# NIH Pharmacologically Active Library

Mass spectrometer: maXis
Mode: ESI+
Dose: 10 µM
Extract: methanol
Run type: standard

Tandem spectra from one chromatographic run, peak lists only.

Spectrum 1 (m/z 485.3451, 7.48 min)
#m/z (Th), int
485.3478, 999
101.8912, 158
291.3071, 158
468.4501, 158
246.2254, 155
217.1934, 152
439.3513, 152
166.9178, 148
213.1642, 148
482.2888, 145
355.8595, 134
243.2021, 124
395.1682, 124
150.0918, 117
296.1270, 114
427.1713, 114
102.9164, 110
215.1916, 107
414.7935, 107
417.9126, 107
483.3554, 107
149.0718, 103
467.4512, 103
249.1134, 100
478.7635, 100
483.2466, 100
350.1119, 96
425.3960, 96

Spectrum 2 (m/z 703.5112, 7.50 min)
#m/z (Th), int
703.5064, 999
591.3876, 304
699.9810, 282
479.2548, 224
349.1063, 176
674.0106, 166
406.1469, 163
480.2703, 157
537.3765, 154
287.1598, 150
520.3027, 150
145.0911, 144
186.1465, 141
311.1638, 141
375.2883, 141
445.1558, 141
481.2610, 141
647.4587, 141
699.4528, 141
700.4421, 141
392.2368, 138
546.6844, 138
693.9417, 138
699.8897, 138
339.2071, 135
611.7042, 135
662.4649, 135
700.4733, 135

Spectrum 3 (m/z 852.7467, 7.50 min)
#m/z (Th), int
143.0144, 999
161.0266, 288
144.0214, 197
329.2143, 184
339.2798, 169
145.0106, 163
538.4044, 159
321.3038, 157
537.3898, 142
223.0693, 123
151.1540, 108
165.1605, 104
342.2050, 102
400.7498, 102
44.9821, 99
127.0942, 97
306.2991, 97
330.2200, 95
338.1082, 95
539.3747, 95
254.2536, 93
337.0948, 93
164.0344, 91
544.3554, 91
151.8621, 89
301.2102, 89
338.3508, 89
341.2520, 89

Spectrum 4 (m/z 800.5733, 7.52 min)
#m/z (Th), int
537.3885, 999
544.3696, 914
749.3552, 861
677.3323, 802
750.3738, 781
543.3688, 771
543.8773, 744
182.9404, 691
331.1033, 664
329.1014, 632
751.3442, 617
679.3481, 526
544.8615, 516
234.9477, 505
459.2669, 505
245.0150, 484
403.1423, 473
459.7810, 446
545.3636, 430
538.3875, 414
263.0345, 409
546.3745, 404
753.3385, 404
143.0198, 367
220.9783, 361
461.2763, 361
252.9686, 351
333.0934, 340

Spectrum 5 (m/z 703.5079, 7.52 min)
#m/z (Th), int
703.5042, 999
699.9736, 490
591.3711, 436
618.3924, 351
195.1183, 339
699.9315, 327
538.4058, 321
368.1238, 279
614.4193, 279
601.3610, 272
611.9057, 272
169.0817, 266
263.0527, 254
501.4890, 254
700.4696, 254
151.1368, 248
575.9660, 248
699.4734, 248
428.2897, 242
592.3786, 242
700.9721, 242
560.3765, 236
535.3419, 230
635.3906, 230
332.1325, 224
380.2437, 224
590.6418, 206
499.4008, 200

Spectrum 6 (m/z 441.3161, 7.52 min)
#m/z (Th), int
441.3140, 999
134.9441, 247
176.1577, 247
243.1641, 247
258.9913, 238
150.9509, 214
287.1326, 214
229.9649, 209
273.1651, 205
137.1310, 190
245.7689, 190
209.0686, 185
149.1346, 181
314.9706, 181
145.0646, 166
172.1077, 162
327.0916, 162
438.4118, 162
158.0934, 152
299.2167, 128
411.2327, 100
161.1259, 48
435.3001, 38

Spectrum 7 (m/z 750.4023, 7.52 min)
#m/z (Th), int
709.3742, 999
710.3752, 387
711.3685, 384
712.3853, 233
537.3843, 196
693.3395, 179
694.3373, 179
238.1098, 120
496.8109, 115
639.2346, 115
240.9500, 113
219.0977, 110
233.1768, 110
263.1883, 110
695.3591, 110
237.0392, 108
300.1195, 105
126.9797, 103
316.0595, 103
153.0958, 100
209.0830, 100
538.3950, 98
667.1707, 98
677.3422, 98
175.1316, 95
301.0374, 95
487.1252, 95
269.0848, 93

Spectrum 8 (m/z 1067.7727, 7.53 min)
#m/z (Th), int
553.3627, 999
555.3617, 464
551.4138, 429
537.3943, 416
313.1840, 389
538.3901, 323
109.1107, 318
515.3991, 283
143.0294, 243
531.4943, 243
474.2478, 221
554.3733, 217
105.0003, 212
401.1402, 212
418.8722, 212
329.2115, 208
419.1859, 203
143.0103, 199
552.4296, 199
553.1159, 199
507.1994, 195
548.3469, 195
551.8770, 190
469.3883, 186
226.2734, 181
548.8783, 181
551.3605, 181
552.3765, 181

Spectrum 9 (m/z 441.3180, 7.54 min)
#m/z (Th), int
441.3168, 999
188.9869, 253
184.1154, 249
423.3937, 249
133.1078, 239
250.1349, 229
344.1039, 229
195.0851, 209
99.0818, 194
363.1574, 164
292.1734, 159
234.9571, 154
182.9290, 134
301.0722, 134
214.1588, 129
399.2691, 124
209.0832, 119
390.7798, 109
332.3215, 104
123.1161, 94
438.4164, 89
251.1117, 60

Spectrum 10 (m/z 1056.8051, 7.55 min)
#m/z (Th), int
538.3961, 999
537.3926, 915
539.3943, 584
540.3942, 162
541.3968, 33
543.3704, 30
543.8632, 23

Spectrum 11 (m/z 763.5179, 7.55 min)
#m/z (Th), int
763.5143, 999
249.1577, 440
537.3908, 372
250.1696, 313
538.3857, 300
108.0799, 258
116.0881, 224
579.3190, 212
229.1419, 207
233.0146, 199
540.5775, 195
406.4078, 186
525.3591, 186
98.0917, 178
232.0919, 169
617.4973, 161
133.0641, 157
418.2577, 157
557.1024, 157
609.2651, 157
279.0818, 152
638.3245, 152
270.2355, 148
717.5024, 140
401.2681, 135
561.6498, 135
651.4341, 135
190.0336, 131

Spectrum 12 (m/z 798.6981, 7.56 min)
#m/z (Th), int
143.0150, 999
543.3676, 493
284.2931, 427
677.3396, 380
543.8776, 351
459.2852, 266
544.8713, 251
749.3564, 231
144.0185, 207
460.2806, 207
329.1121, 199
180.9440, 190
544.3713, 186
752.3555, 175
162.9376, 170
181.9477, 170
329.2144, 170
161.0265, 163
459.7773, 163
545.3859, 150
285.2975, 137
574.3462, 135
245.0042, 133
509.1546, 127
218.9786, 126
220.0033, 124
233.0299, 118
236.9536, 118

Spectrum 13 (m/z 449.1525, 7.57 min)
#m/z (Th), int
168.0805, 999
167.0733, 540
169.0834, 133
76.9916, 86
286.1336, 65
145.1008, 64
168.0250, 62
282.1463, 62
170.1213, 60
245.0146, 59
128.0497, 58
338.1779, 58
318.3250, 57
377.2035, 55
431.2487, 55
140.8881, 53
343.8677, 53
409.2578, 53
123.1137, 52
168.9655, 52
119.9281, 49
278.1619, 46
153.0541, 43
166.0699, 42
209.1609, 42
268.2075, 42
374.2906, 41
422.3955, 39

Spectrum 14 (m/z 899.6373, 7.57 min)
#m/z (Th), int
537.3919, 999
538.3957, 406
539.3906, 201
385.2315, 166
388.2775, 119
107.0869, 77
565.4441, 76
211.1692, 74
294.2012, 73
385.3128, 73
121.1036, 71
149.0560, 70
220.9313, 70
176.9725, 67
733.5269, 67
269.0786, 65
897.5901, 65
250.7902, 62
386.2408, 62
240.9534, 59
325.1259, 59
706.6993, 59
896.5847, 59
228.1818, 58
389.2665, 55
555.2766, 55
677.3429, 55
149.1347, 54

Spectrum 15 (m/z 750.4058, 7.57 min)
#m/z (Th), int
709.3778, 999
711.3795, 819
710.3845, 575
693.3425, 483
712.3775, 418
695.3373, 274
521.2180, 242
519.2603, 215
713.3660, 206
700.3799, 193
160.0995, 183
694.3427, 176
155.1047, 170
239.1278, 170
726.4713, 170
516.7089, 166
538.3447, 166
621.2374, 166
654.3107, 163
441.3010, 160
487.1722, 160
508.1753, 157
744.6303, 150
335.0739, 147
387.2025, 147
479.2461, 144
123.1139, 140
223.1408, 137

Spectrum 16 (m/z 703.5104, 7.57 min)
#m/z (Th), int
703.5102, 999
397.3426, 297
539.3981, 297
132.8392, 283
537.3787, 263
133.1537, 258
171.0728, 253
101.0630, 244
535.0892, 219
367.1358, 214
462.2578, 214
591.4039, 214
700.4800, 210
699.4795, 205
263.9447, 200
359.0047, 200
404.1800, 195
479.2815, 195
535.9966, 195
537.4148, 195
538.3927, 195
699.9691, 195
311.0727, 190
606.2672, 190
480.3317, 185
698.4849, 185
622.4335, 180
670.4296, 180

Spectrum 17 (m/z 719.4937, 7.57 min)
#m/z (Th), int
719.4862, 999
262.8658, 313
353.1344, 220
336.8661, 216
244.1306, 212
280.8721, 207
488.2289, 207
716.3727, 207
328.3026, 199
509.1853, 195
634.9348, 195
204.1737, 190
215.0919, 190
225.1523, 190
540.0640, 186
123.1293, 182
233.1241, 182
311.1885, 182
230.9956, 178
702.4410, 178
205.0848, 174
248.8624, 174
362.0508, 174
208.9106, 169
436.1190, 169
232.1647, 165
245.8565, 165
352.8801, 165

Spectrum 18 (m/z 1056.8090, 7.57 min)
#m/z (Th), int
538.3967, 999
537.3933, 929
539.3942, 583
540.3956, 145
543.3726, 32
541.3966, 20

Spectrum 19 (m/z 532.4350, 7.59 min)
#m/z (Th), int
104.9999, 999
143.0166, 830
115.0220, 405
89.0042, 283
144.0168, 260
369.1985, 253
161.0253, 233
165.0636, 213
114.9353, 203
336.7962, 199
133.0290, 182
163.1055, 182
529.5287, 179
145.0134, 172
195.0326, 172
234.9974, 169
278.7900, 169
294.0753, 169
178.8709, 165
397.7954, 165
106.9923, 155
105.9958, 152
129.9896, 152
153.0666, 149
385.1668, 149
500.8841, 149
216.9819, 145
434.1349, 145

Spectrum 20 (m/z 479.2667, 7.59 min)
#m/z (Th), int
479.2668, 999
145.1009, 79
309.1312, 69
413.2704, 63
284.9284, 62
251.0431, 58
329.0969, 56
185.1082, 55
219.2072, 55
363.9700, 55
308.1067, 53
202.1568, 52
355.7917, 52
147.1267, 51
447.2714, 51
477.2183, 51
234.9574, 48
436.2650, 48
477.3009, 46
334.2769, 44
437.2758, 44
476.3125, 44
477.2554, 42
291.1710, 41
364.1760, 41
199.9949, 39
257.1278, 28
470.4767, 27

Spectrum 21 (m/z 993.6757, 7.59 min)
#m/z (Th), int
537.3935, 999
479.2661, 680
538.3958, 323
480.2703, 252
539.3939, 98
419.2403, 75
363.1714, 68
251.0436, 58
364.1757, 49
481.2765, 48
420.2389, 37
179.0280, 33
483.2874, 33
95.0815, 32
143.0133, 32
163.1538, 28
479.3394, 28
541.4042, 28
161.0289, 27
233.0757, 27
522.5397, 27
354.2840, 26
449.0537, 26
457.2352, 25
476.2911, 25
536.6990, 25
537.5823, 25
257.7281, 24

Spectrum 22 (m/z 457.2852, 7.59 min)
#m/z (Th), int
345.1596, 999
401.2264, 539
346.1508, 426
289.0968, 423
402.2246, 371
290.1011, 293
213.0703, 244
438.3336, 141
253.7938, 127
347.1619, 127
158.9608, 122
252.1224, 122
275.2619, 122
197.1397, 119
234.1526, 116
361.2222, 116
140.9922, 113
197.1117, 113
163.0369, 111
201.9842, 111
253.2456, 111
200.1356, 108
345.0687, 108
221.8911, 105
403.2092, 100
395.3538, 91
128.0949, 89
180.0708, 89

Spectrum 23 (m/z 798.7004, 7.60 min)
#m/z (Th), int
543.3682, 999
329.1006, 820
749.3641, 790
543.8678, 785
677.3383, 744
143.0161, 678
459.2726, 658
544.3726, 612
679.3326, 597
544.8714, 515
375.1854, 500
403.1425, 479
405.1341, 479
509.1551, 474
751.3705, 454
162.9290, 423
284.2979, 392
180.9402, 387
245.0169, 377
751.3326, 377
376.1956, 372
234.9582, 367
796.5440, 362
331.1073, 347
537.3961, 331
573.3358, 321
110.0547, 316
510.1490, 311

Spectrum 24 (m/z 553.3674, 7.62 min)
#m/z (Th), int
523.2963, 999
550.6254, 437
551.3632, 409
551.6334, 402
235.0677, 375
497.2523, 333
326.2871, 312
271.9963, 305
284.2538, 305
227.0264, 298
162.1439, 284
212.9495, 257
490.3173, 257
551.4101, 257
328.3036, 250
133.9016, 243
147.0377, 243
437.2225, 243
96.0955, 236
174.9848, 236
113.9135, 229
330.3191, 229
536.3809, 229
199.0057, 222
230.9630, 222
172.1032, 215
260.0184, 215
157.9765, 208

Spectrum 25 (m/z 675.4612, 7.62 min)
#m/z (Th), int
675.4637, 999
537.3924, 180
254.8958, 147
221.0000, 142
117.0900, 127
161.0988, 127
173.0916, 122
160.0824, 117
259.2423, 115
673.7806, 115
86.9489, 110
188.9301, 105
371.2136, 105
554.3781, 105
518.9254, 102
219.2076, 100
256.1303, 97
208.9860, 95
224.9887, 92
142.9847, 90
610.3730, 90
673.5481, 90
162.0653, 87
387.2636, 87
216.9825, 85
246.1226, 85
447.2933, 85
538.4122, 85

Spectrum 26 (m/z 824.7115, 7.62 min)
#m/z (Th), int
143.0159, 999
329.2157, 251
115.0196, 224
385.3097, 215
145.0108, 158
161.0340, 141
310.3108, 117
144.0157, 107
213.7694, 100
135.0303, 98
193.0810, 97
107.9934, 95
258.1538, 95
156.1406, 93
401.2973, 88
104.9987, 87
137.1385, 83
113.0802, 81
125.9417, 81
515.4122, 81
309.0688, 80
367.3009, 80
47.9822, 78
223.2129, 76
516.4114, 76
121.1040, 75
198.1810, 75
274.2001, 75

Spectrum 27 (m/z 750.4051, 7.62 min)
#m/z (Th), int
709.3807, 999
710.3878, 830
711.3823, 577
693.3375, 189
712.3730, 174
695.3500, 165
653.3221, 148
693.3903, 146
694.3498, 135
183.0858, 127
537.4031, 120
333.0699, 112
155.0655, 105
237.0218, 101
611.8935, 101
747.4324, 101
670.4317, 99
137.0616, 97
640.6420, 97
193.1142, 96
729.2444, 96
206.1014, 94
282.0737, 90
315.0496, 88
631.4368, 86
464.1098, 84
472.1672, 84
619.5042, 84

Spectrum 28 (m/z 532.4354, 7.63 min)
#m/z (Th), int
143.0147, 999
105.0005, 755
115.0232, 333
251.0479, 257
106.0270, 214
106.0004, 208
529.3715, 195
209.1327, 185
71.0978, 178
89.0175, 171
123.0325, 171
59.0341, 168
149.0282, 168
530.3711, 168
89.0043, 165
155.0233, 165
133.0416, 162
215.0925, 158
364.1681, 158
327.2008, 155
345.1913, 152
134.0329, 148
185.0841, 148
377.1465, 148
92.0628, 145
230.0473, 145
264.8095, 145
117.0146, 142

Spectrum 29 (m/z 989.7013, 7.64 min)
#m/z (Th), int
363.1714, 999
419.2339, 574
307.1081, 400
143.0163, 354
364.1748, 257
475.2968, 198
251.0470, 169
308.1129, 96
420.2445, 95
476.2966, 86
537.3918, 77
329.2120, 68
115.0222, 55
330.2150, 52
475.1646, 50
365.1750, 50
392.3090, 50
309.1115, 49
136.0776, 41
161.0227, 41
166.2038, 41
252.0508, 39
464.7959, 39
162.0290, 38
226.9574, 38
105.0558, 38
539.3962, 38
88.1221, 36

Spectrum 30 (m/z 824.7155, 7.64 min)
#m/z (Th), int
143.0140, 999
329.2161, 890
537.3938, 562
163.0295, 476
634.2496, 421
455.3228, 406
199.1600, 398
311.3157, 390
330.2249, 390
332.1193, 390
379.2406, 375
611.4158, 375
332.0431, 359
161.0265, 351
385.3039, 351
247.0070, 343
538.4067, 336
549.3421, 336
552.2476, 336
230.9418, 328
309.1597, 328
561.3826, 320
128.9503, 312
533.3195, 312
680.4615, 312
577.1439, 304
222.9720, 297
279.2093, 297

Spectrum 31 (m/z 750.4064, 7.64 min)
#m/z (Th), int
709.3816, 999
711.3809, 614
712.3870, 320
710.3831, 208
694.3520, 184
693.3441, 157
693.4009, 140
718.7526, 105
746.1158, 82
696.3110, 79
696.3726, 78
521.2515, 76
712.4655, 76
431.1258, 73
190.1247, 72
266.1261, 69
351.0812, 69
494.3448, 69
143.0204, 67
409.1436, 67
504.3968, 67
629.3917, 67
679.5170, 67
709.4576, 67
98.8781, 66
285.2094, 66
366.9232, 66
388.2197, 66

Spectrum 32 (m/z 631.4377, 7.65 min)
#m/z (Th), int
631.4379, 999
164.1191, 190
318.6739, 183
129.0543, 179
156.1729, 169
158.9410, 169
287.0224, 169
95.0855, 165
139.0752, 165
232.0047, 165
282.0535, 162
418.3444, 162
434.2434, 162
200.0487, 158
573.4011, 158
585.4268, 158
295.1826, 155
160.9321, 151
221.0147, 151
628.4083, 151
133.1036, 144
180.9402, 144
468.0543, 144
205.0939, 141
570.2503, 141
200.1585, 137
628.7626, 137
301.0627, 134

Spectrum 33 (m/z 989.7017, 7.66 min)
#m/z (Th), int
363.1707, 999
419.2327, 909
143.0165, 609
307.1092, 517
364.1725, 492
420.2343, 267
476.3053, 206
475.2963, 145
329.2135, 140
421.2352, 108
115.0191, 105
308.1099, 100
330.2154, 99
161.0294, 89
537.3938, 83
350.3540, 72
251.0461, 71
336.9937, 71
516.4022, 69
202.0468, 68
318.7305, 68
325.1142, 62
473.0987, 62
362.1915, 61
519.2677, 57
368.9158, 56
460.1257, 56
355.4053, 55

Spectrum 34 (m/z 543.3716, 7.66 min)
#m/z (Th), int
540.3992, 999
182.9375, 741
329.1079, 675
164.9300, 576
162.9340, 562
180.9447, 562
202.9756, 542
332.1443, 522
220.9959, 509
218.9657, 397
140.9474, 390
218.9995, 390
326.2184, 390
135.0972, 351
237.1287, 351
291.3342, 351
109.1026, 344
181.0632, 344
377.8616, 344
182.9617, 337
216.9843, 337
217.9817, 337
220.9836, 337
149.9431, 324
150.9416, 324
143.0131, 318
168.0692, 318
405.1479, 318

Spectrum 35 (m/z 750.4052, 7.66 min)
#m/z (Th), int
709.3782, 999
711.3837, 377
710.3854, 317
712.3839, 218
695.3447, 151
693.3492, 114
251.0838, 82
696.3519, 71
720.7811, 60
333.0862, 59
391.9106, 56
653.3367, 55
694.3555, 55
709.4894, 54
162.9379, 52
521.2123, 51
537.4107, 51
185.1164, 49
441.3026, 49
520.2267, 49
351.0920, 48
677.8622, 48
317.0590, 47
411.1653, 47
153.0960, 45
247.1851, 45
240.9624, 44
475.1598, 44

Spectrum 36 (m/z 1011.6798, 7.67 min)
#m/z (Th), int
537.3889, 999
538.3961, 491
540.3980, 226
539.4012, 186
497.2519, 126
497.2903, 99
496.2757, 79
353.3221, 68
329.1965, 65
205.1963, 62
181.0954, 61
426.3817, 61
298.2715, 60
435.2722, 58
445.8500, 58
419.2319, 57
202.1173, 55
362.9078, 53
495.3671, 53
496.3555, 53
323.2056, 52
226.9632, 51
492.3019, 51
519.2602, 51
529.7902, 51
442.2221, 49
536.9196, 49
214.1971, 48

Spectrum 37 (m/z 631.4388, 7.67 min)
#m/z (Th), int
631.4373, 999
355.1202, 337
617.3996, 337
158.1489, 319
170.0957, 319
207.0423, 319
309.0999, 319
628.9218, 319
463.5305, 306
172.0899, 300
88.8897, 281
320.3992, 275
466.3115, 275
209.0231, 269
142.9940, 262
329.1136, 262
372.2416, 256
168.0511, 250
173.0102, 250
355.1839, 250
229.9535, 244
340.9954, 244
357.0845, 244
228.9766, 237
628.3928, 237
248.9940, 231
300.0721, 231
354.2730, 231

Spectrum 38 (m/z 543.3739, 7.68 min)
#m/z (Th), int
234.9543, 999
541.3934, 987
329.1057, 924
240.9599, 874
245.0056, 836
238.9866, 824
182.9469, 812
231.0033, 812
540.3978, 787
405.1375, 774
331.1126, 749
210.9816, 737
172.9919, 687
218.9968, 675
247.0325, 649
422.1572, 649
189.1186, 637
404.1526, 637
188.9599, 624
275.0639, 624
333.1389, 624
539.3973, 624
214.1533, 612
231.9650, 612
162.9353, 587
213.0443, 587
154.9884, 575
208.7642, 575

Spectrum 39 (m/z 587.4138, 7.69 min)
#m/z (Th), int
587.4136, 999
333.0881, 118
442.2052, 103
474.0497, 101
412.3000, 97
539.3990, 97
576.7798, 97
105.0046, 92
296.1611, 88
157.1018, 86
443.3318, 83
163.1463, 79
135.1133, 77
239.2667, 77
260.1111, 75
344.8988, 73
359.3598, 73
519.2701, 73
585.5173, 73
515.6922, 72
347.1832, 70
367.3957, 68
585.4210, 68
464.8941, 66
571.2529, 66
333.2334, 64
436.8723, 64
562.2170, 64

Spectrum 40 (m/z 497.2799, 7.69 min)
#m/z (Th), int
369.2076, 999
497.2751, 960
476.2928, 582
362.1233, 543
149.1374, 456
268.2210, 456
144.1794, 437
481.4803, 437
271.1005, 417
452.2398, 369
177.1608, 359
273.2546, 359
172.1003, 349
319.1498, 349
336.8109, 349
495.5753, 349
260.1078, 340
411.3105, 320
363.7993, 310
386.4370, 310
487.8207, 301
318.7873, 242
298.3437, 233
494.4858, 233
495.3670, 223
330.2318, 213
441.2090, 204
262.7919, 184

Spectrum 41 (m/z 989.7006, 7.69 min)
#m/z (Th), int
363.1698, 999
419.2318, 776
307.1084, 618
143.0150, 561
475.2903, 401
364.1736, 232
473.1070, 228
308.1113, 225
329.2155, 219
476.2827, 214
251.0446, 174
303.6962, 144
145.0133, 142
330.2176, 142
280.8177, 133
174.1089, 131
475.0946, 129
222.9598, 124
238.9035, 122
418.2747, 122
475.3940, 122
470.9951, 115
116.0538, 106
198.9548, 106
49.9528, 104
115.0249, 104
172.1183, 104
144.0204, 101

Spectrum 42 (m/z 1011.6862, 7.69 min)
#m/z (Th), int
537.3910, 999
538.3908, 672
539.4026, 330
226.9482, 140
540.3990, 130
488.7487, 128
497.2755, 119
143.0096, 117
326.9593, 106
217.1053, 104
287.2717, 100
336.1939, 100
327.3913, 98
140.1427, 96
497.3181, 96
149.9235, 94
347.3502, 94
545.3787, 94
142.0175, 91
221.2335, 91
152.1495, 89
338.1748, 89
367.2927, 89
997.5103, 89
142.9440, 87
437.3384, 85
330.2064, 83
358.1647, 83

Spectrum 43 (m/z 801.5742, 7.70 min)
#m/z (Th), int
543.3751, 999
230.9967, 821
543.8726, 739
220.9893, 727
749.3659, 656
544.3683, 567
750.3442, 561
538.3844, 520
677.3608, 508
798.5814, 508
751.3763, 479
218.9774, 461
332.1198, 461
329.1137, 438
219.0061, 420
545.3658, 408
577.3337, 396
799.5797, 390
544.8635, 367
161.0304, 349
752.3502, 349
537.3954, 337
574.3461, 331
370.1937, 325
57.0236, 319
227.2841, 313
375.1812, 313
799.5961, 313

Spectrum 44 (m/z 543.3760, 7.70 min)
#m/z (Th), int
162.9342, 999
182.9365, 560
540.3935, 495
233.0158, 434
234.9590, 425
329.1074, 425
541.3971, 411
425.1412, 392
186.9488, 383
180.9444, 378
239.1003, 322
245.0083, 313
163.9339, 289
216.9818, 285
109.1047, 276
222.9903, 276
62.0914, 271
497.4733, 271
541.8330, 266
252.9669, 261
317.1971, 261
328.1407, 261
453.9470, 261
78.8947, 252
174.0773, 252
227.2090, 252
194.9277, 247
98.9809, 243

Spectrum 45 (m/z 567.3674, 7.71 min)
#m/z (Th), int
567.3606, 999
311.2661, 354
312.3179, 337
221.1239, 296
327.1967, 296
302.2929, 290
545.3691, 285
123.0831, 279
565.3604, 279
338.1747, 273
342.2055, 261
363.2606, 261
161.1288, 250
377.7104, 244
364.2663, 238
322.1936, 232
548.3154, 226
79.9946, 221
310.3152, 221
481.2705, 221
564.3724, 221
565.4542, 221
237.1745, 215
439.3927, 215
564.4229, 215
552.5742, 209
563.3831, 209
309.3272, 203

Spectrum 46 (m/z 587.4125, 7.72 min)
#m/z (Th), int
587.4073, 999
545.3705, 729
236.1121, 376
115.0740, 323
219.1775, 294
520.2582, 288
502.4132, 282
519.5411, 282
222.1165, 270
117.0704, 253
547.5048, 253
147.1122, 247
216.9820, 241
444.2332, 229
149.1325, 223
309.1662, 223
584.5853, 223
346.1862, 217
374.0253, 217
478.2624, 217
529.3501, 217
161.1364, 212
317.9100, 206
585.4470, 206
111.1138, 200
143.0249, 188
349.1217, 188
519.2827, 188

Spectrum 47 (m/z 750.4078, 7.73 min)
#m/z (Th), int
709.3802, 999
710.3793, 507
711.3729, 361
693.3489, 326
712.3912, 184
695.3519, 152
537.3846, 100
387.2088, 93
713.3747, 85
653.3002, 81
694.3398, 76
521.2081, 59
471.1559, 56
185.1164, 54
565.7432, 53
697.3870, 52
654.3323, 51
655.3090, 49
487.1801, 48
661.7953, 45
667.2443, 45
166.0881, 44
598.2559, 44
353.0639, 43
425.1290, 43
425.6791, 42
467.8040, 42
657.7718, 42

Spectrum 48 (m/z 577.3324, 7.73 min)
#m/z (Th), int
240.9598, 999
242.9539, 747
410.1414, 464
535.2339, 396
411.1428, 340
168.9356, 284
281.2381, 216
287.1502, 216
521.1939, 216
195.9315, 204
409.1423, 204
171.9828, 200
536.2429, 192
140.1451, 180
196.9485, 180
224.9376, 176
108.1339, 172
346.0382, 172
109.8711, 168
180.9373, 168
303.1415, 168
47.0532, 164
194.0361, 164
154.9662, 160
219.0889, 160
413.1492, 160
575.7526, 160
173.1385, 156

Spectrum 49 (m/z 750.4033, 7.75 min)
#m/z (Th), int
709.3821, 999
711.3796, 499
710.3781, 341
712.3815, 200
695.3409, 165
693.3459, 160
694.3660, 71
713.3817, 68
447.1328, 67
505.1968, 62
331.1419, 60
696.3490, 49
707.1558, 47
697.3483, 45
521.2095, 42
736.4854, 42
153.8310, 41
489.1782, 39
285.1370, 39
472.7506, 39
487.1834, 39
508.0775, 39
655.3107, 38
163.1006, 37
333.0675, 37
744.5068, 37
173.1412, 35
386.1711, 35

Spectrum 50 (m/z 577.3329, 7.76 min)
#m/z (Th), int
242.9547, 999
240.9593, 991
409.1450, 779
188.9463, 378
536.2525, 262
168.9412, 259
537.2235, 259
241.9604, 247
355.1840, 247
411.1384, 247
183.1395, 228
575.4142, 228
152.9362, 220
210.9354, 216
331.2128, 204
149.0913, 197
203.8159, 197
375.0656, 193
170.9380, 185
239.8798, 185
521.2011, 185
241.1330, 177
134.9931, 174
143.0179, 170
254.0668, 170
519.2062, 166
535.2422, 166
161.0153, 162

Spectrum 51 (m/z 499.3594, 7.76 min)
#m/z (Th), int
499.3579, 999
442.2263, 226
224.1384, 180
497.2724, 165
369.2003, 161
175.1558, 157
320.7877, 157
496.4265, 149
369.2294, 126
386.1633, 126
257.2652, 122
497.3392, 122
497.3214, 115
287.8456, 111
333.2372, 107
242.1138, 103
333.1064, 80
227.2181, 77
63.0819, 65
237.1257, 57
346.0754, 50
417.4082, 42
